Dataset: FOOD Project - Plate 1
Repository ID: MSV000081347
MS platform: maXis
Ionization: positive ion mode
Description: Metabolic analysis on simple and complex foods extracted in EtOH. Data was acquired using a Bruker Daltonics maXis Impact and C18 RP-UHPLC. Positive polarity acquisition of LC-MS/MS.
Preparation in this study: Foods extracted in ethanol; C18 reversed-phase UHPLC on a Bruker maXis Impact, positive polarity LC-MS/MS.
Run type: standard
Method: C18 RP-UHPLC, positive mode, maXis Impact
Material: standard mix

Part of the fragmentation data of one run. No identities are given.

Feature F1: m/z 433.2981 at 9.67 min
- 229.001  1.00
- 197.011  0.99
- 213.006  0.94
- 194.995  0.59
- 214.985  0.57
- 198.991  0.56
- 247.011  0.37
- 179.001  0.36
- 267.090  0.32
- 433.300  0.27

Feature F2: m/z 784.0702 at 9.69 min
- 184.073  1.00
- 782.568  0.06
- 185.077  0.05
- 146.982  0.05
- 599.499  0.04
- 723.496  0.03

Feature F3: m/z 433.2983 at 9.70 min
- 197.012  1.00
- 213.006  0.89
- 229.002  0.83
- 198.991  0.51
- 214.986  0.51
- 194.996  0.48
- 247.011  0.36
- 179.000  0.33
- 267.090  0.26
- 180.980  0.23

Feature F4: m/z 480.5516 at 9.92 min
- 480.553  1.00
- 461.422  0.06
- 253.041  0.05

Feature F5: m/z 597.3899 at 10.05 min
- 597.389  1.00
- 433.299  0.19
- 242.056  0.09
- 281.106  0.08
- 228.999  0.07
- 267.090  0.07
- 595.380  0.07
- 213.006  0.07
- 197.016  0.06
- 434.300  0.06

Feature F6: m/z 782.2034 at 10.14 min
- 357.066  1.00
- 356.070  0.74
- 355.068  0.59
- 299.061  0.56
- 223.064  0.49
- 300.062  0.42
- 301.058  0.41
- 358.071  0.39
- 361.027  0.39
- 373.101  0.29

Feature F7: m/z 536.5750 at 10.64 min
- 536.575  1.00
- 282.279  0.11
- 284.294  0.05
- 299.303  0.05
- 281.293  0.04

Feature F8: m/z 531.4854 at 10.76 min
- 531.487  1.00
- 529.407  0.03

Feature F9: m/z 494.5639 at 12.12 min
- 494.566  1.00
- 226.952  0.03
- 158.966  0.03
- 90.976  0.02

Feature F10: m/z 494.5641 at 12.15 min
- 494.565  1.00
- 90.977  0.45
- 158.964  0.44
- 226.950  0.34
- 492.550  0.05
